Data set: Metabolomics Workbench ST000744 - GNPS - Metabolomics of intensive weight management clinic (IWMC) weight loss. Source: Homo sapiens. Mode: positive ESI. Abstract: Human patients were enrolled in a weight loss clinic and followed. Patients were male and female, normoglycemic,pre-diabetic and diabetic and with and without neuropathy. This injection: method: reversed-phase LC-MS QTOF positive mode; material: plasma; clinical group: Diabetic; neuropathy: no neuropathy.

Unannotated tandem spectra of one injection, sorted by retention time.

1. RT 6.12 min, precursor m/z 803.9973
# LARGE, 25-100%
184.0731 621.4880 745.4753 782.5740 783.5759 784.5776
# SMALL, 0-25%
185.0755

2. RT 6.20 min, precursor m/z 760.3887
# LARGE, 25-100%
184.0720 185.0748 186.0767
# SMALL, 0-25%
124.9991 758.1490

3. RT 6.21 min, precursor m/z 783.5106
# LARGE, 25-100%
184.0727 185.0753
# SMALL, 0-25%
124.9999 781.0761

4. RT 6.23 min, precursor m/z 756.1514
# LARGE, 25-100%
184.0742
# SMALL, 0-25%
185.0739

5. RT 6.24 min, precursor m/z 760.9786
# LARGE, 25-100%
184.0733 185.0764
# SMALL, 0-25%
125.0000 186.0779 758.1543

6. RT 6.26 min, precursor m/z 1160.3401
# LARGE, 25-100%
758.5706 780.5522 782.5688 804.5571 1160.3358
# SMALL, 0-25%
184.0719 597.4808 721.4849 759.5724 781.5570 805.5616

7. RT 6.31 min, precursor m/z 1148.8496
# LARGE, 25-100%
758.5717 759.5757 780.5536 781.5579 1148.8447
# SMALL, 0-25%
184.0744 597.4902 721.4860 782.5585

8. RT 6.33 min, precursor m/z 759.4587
# LARGE, 25-100%
184.0727 185.0756
# SMALL, 0-25%
124.9999 757.1552

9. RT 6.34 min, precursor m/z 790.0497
# LARGE, 25-100%
184.0729 605.5511 649.5206

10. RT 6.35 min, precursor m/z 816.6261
# LARGE, 25-100%
758.5717
# SMALL, 0-25%
184.0728

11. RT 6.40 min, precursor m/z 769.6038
# LARGE, 25-100%
580.5386
# SMALL, 0-25%
579.5366 752.5495

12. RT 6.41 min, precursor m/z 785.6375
# LARGE, 25-100%
184.0729 185.0753
# SMALL, 0-25%
86.0978 125.0002 184.9628 497.3414 783.0860

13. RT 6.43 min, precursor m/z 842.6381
# LARGE, 25-100%
784.5859
# SMALL, 0-25%
184.0727 842.6349

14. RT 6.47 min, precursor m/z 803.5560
# LARGE, 25-100%
803.5583
# SMALL, 0-25%
184.0727 469.2653 478.3252 504.3554 528.3418 601.5201 650.4328 675.4350 690.2729 745.5895 763.4510 784.5852 786.5416

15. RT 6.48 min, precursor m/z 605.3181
# LARGE, 25-100%
575.3056 605.3172
# SMALL, 0-25%
117.0109 347.1783

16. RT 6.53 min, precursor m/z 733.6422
# LARGE, 25-100%
184.0736 185.0769
# SMALL, 0-25%
186.0780 715.6033

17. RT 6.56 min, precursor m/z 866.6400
# LARGE, 25-100%
808.5860 866.6365
# SMALL, 0-25%
184.0737

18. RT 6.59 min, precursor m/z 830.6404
# LARGE, 25-100%
772.5872
# SMALL, 0-25%
184.0738 647.5015 771.4960

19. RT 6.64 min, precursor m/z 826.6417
# LARGE, 25-100%
768.5939 826.6402
# SMALL, 0-25%
184.0727 766.5816

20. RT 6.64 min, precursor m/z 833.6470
# LARGE, 25-100%
184.0733 650.5208 760.5925 774.5208
# SMALL, 0-25%
628.5388 649.5203 773.5039

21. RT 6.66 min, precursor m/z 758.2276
# LARGE, 25-100%
184.0736
# SMALL, 0-25%
185.0764 740.6182

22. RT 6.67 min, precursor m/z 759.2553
# LARGE, 25-100%
184.0734
# SMALL, 0-25%
185.0765 186.0777

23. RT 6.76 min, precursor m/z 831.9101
# LARGE, 25-100%
184.0733 649.5193 773.5107 810.6031 811.6055
# SMALL, 0-25%
146.9816 185.0758 627.5335 648.5726 772.5676 773.5772 786.6118 812.6035 812.6368

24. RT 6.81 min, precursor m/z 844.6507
# LARGE, 25-100%
786.6041 844.6515
# SMALL, 0-25%
184.0733

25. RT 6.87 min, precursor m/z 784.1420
# LARGE, 25-100%
184.0730
# SMALL, 0-25%
185.0769

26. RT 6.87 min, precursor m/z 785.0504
# LARGE, 25-100%
184.0728
# SMALL, 0-25%
185.0772

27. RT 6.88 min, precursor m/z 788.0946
# LARGE, 25-100%
184.0731 185.0762
# SMALL, 0-25%
125.0001 186.0779 785.0958

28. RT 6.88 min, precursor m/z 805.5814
# LARGE, 25-100%
805.5720
# SMALL, 0-25%
184.0741 185.0763 502.3297 504.3228 506.3637 603.5213 603.5425 622.5323 663.4386 665.4565 786.5912 787.6866 788.6028

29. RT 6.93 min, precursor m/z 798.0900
# LARGE, 25-100%
184.0733 786.6016 787.6052
# SMALL, 0-25%
185.0766 608.5684 625.5182 749.5110 750.5233 798.0864

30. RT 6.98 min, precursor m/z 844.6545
# LARGE, 25-100%
786.6022 844.6514
# SMALL, 0-25%
184.0732

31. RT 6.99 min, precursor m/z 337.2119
# LARGE, 25-100%
59.0624 337.2146
# SMALL, 0-25%
279.0951

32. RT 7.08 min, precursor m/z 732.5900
# LARGE, 25-100%
591.5369 732.5833
# SMALL, 0-25%
184.0729

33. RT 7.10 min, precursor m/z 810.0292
# LARGE, 25-100%
184.0734

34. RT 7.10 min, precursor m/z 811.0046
# LARGE, 25-100%
184.0736

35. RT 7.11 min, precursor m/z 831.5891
# LARGE, 25-100%
184.0735 773.6296
# SMALL, 0-25%
265.2763 506.3495 534.5384 535.5146 535.5333 553.5251 648.5397 746.5828 772.4996 772.5131 772.5641 773.5748

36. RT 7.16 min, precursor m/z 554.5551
# LARGE, 25-100%
265.2717 536.5332
# SMALL, 0-25%
264.2689 266.2756 283.2818 518.5229

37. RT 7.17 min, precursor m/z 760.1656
# LARGE, 25-100%
184.0733
# SMALL, 0-25%
185.0763 742.6294

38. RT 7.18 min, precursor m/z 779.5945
# LARGE, 25-100%
389.3051 390.3046 638.5610
# SMALL, 0-25%
386.2759 387.2831 391.2818 392.2845 637.5471

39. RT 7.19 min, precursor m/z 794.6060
# LARGE, 25-100%
653.5519 794.5994
# SMALL, 0-25%
184.0737

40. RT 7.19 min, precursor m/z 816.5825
# LARGE, 25-100%
184.0731 758.5778 760.5875
# SMALL, 0-25%
185.0762 186.0777 631.5624 633.5377 675.5327 757.5157 773.5124

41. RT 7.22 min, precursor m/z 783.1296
# LARGE, 25-100%
184.0729 642.5585
# SMALL, 0-25%
185.0775 355.3193 599.5628 600.5637 641.5535 723.5507 724.5740 781.0872 781.6084

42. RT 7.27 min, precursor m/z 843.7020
# LARGE, 25-100%
785.6529
# SMALL, 0-25%
184.0726 787.6057

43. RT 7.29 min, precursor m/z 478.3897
# LARGE, 25-100%
88.1142 478.3939
# SMALL, 0-25%
337.2713 337.2797

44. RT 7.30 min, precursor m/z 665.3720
# LARGE, 25-100%
567.2643 605.3188 623.3287 665.3716
# SMALL, 0-25%
159.0770 215.1446 271.2023 279.1169 335.1803 417.1579 511.2000 549.2532 605.3584

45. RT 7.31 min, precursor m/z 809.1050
# LARGE, 25-100%
184.0740 625.5718 749.5695 750.5635 785.6655
# SMALL, 0-25%
185.0756 579.5129 624.5652 624.5857 626.5853 722.5586 748.5631 750.5331 750.5907

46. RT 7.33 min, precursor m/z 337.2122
# LARGE, 25-100%
59.0626 337.2131
# SMALL, 0-25%
279.0937

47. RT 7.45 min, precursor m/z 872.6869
# LARGE, 25-100%
814.6349
# SMALL, 0-25%
184.0728

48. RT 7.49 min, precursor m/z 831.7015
# LARGE, 25-100%
773.6512 831.6906
# SMALL, 0-25%
184.0726 813.6880

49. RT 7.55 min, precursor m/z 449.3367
# LARGE, 25-100%
59.0623 419.3120 449.3368
# SMALL, 0-25%
162.9441 222.0169 419.8123

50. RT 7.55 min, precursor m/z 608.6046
# LARGE, 25-100%
440.2106 495.2639 496.2705 552.3339
# SMALL, 0-25%
327.0756 383.1422 384.1439 439.2049 551.3281

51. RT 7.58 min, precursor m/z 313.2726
# LARGE, 25-100%
91.0552 149.0224 313.2762
# SMALL, 0-25%
57.0734 65.0421 71.0872 97.1033 170.0866 205.0862 239.2434 257.2416 296.1875

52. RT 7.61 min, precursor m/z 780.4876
# LARGE, 25-100%
389.3059 392.2927 639.5723
# SMALL, 0-25%
512.3176

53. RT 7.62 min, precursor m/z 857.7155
# LARGE, 25-100%
799.6667
# SMALL, 0-25%
184.0741

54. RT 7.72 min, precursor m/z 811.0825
# LARGE, 25-100%
627.5865 751.5801
# SMALL, 0-25%
184.0732 626.5853 628.5922 750.5757 752.5856

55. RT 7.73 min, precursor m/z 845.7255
# LARGE, 25-100%
787.6694
# SMALL, 0-25%
184.0730 845.7225

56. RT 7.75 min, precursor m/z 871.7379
# LARGE, 25-100%
813.6855
# SMALL, 0-25%
184.0727 871.7390

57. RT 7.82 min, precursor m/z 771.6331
# LARGE, 25-100%
630.6193 771.6259
# SMALL, 0-25%
184.0704 262.2604 264.2656 392.3918 612.6105 630.5278 630.5661 710.5829 753.6143

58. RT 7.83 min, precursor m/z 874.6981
# LARGE, 25-100%
184.0728 816.6552

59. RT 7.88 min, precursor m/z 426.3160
# LARGE, 25-100%
426.3194
# SMALL, 0-25%
162.9425 222.0200 286.6953 409.2781 409.4132 417.3137

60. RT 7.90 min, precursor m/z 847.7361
# LARGE, 25-100%
789.6834
# SMALL, 0-25%
184.0739 788.5666 847.7361
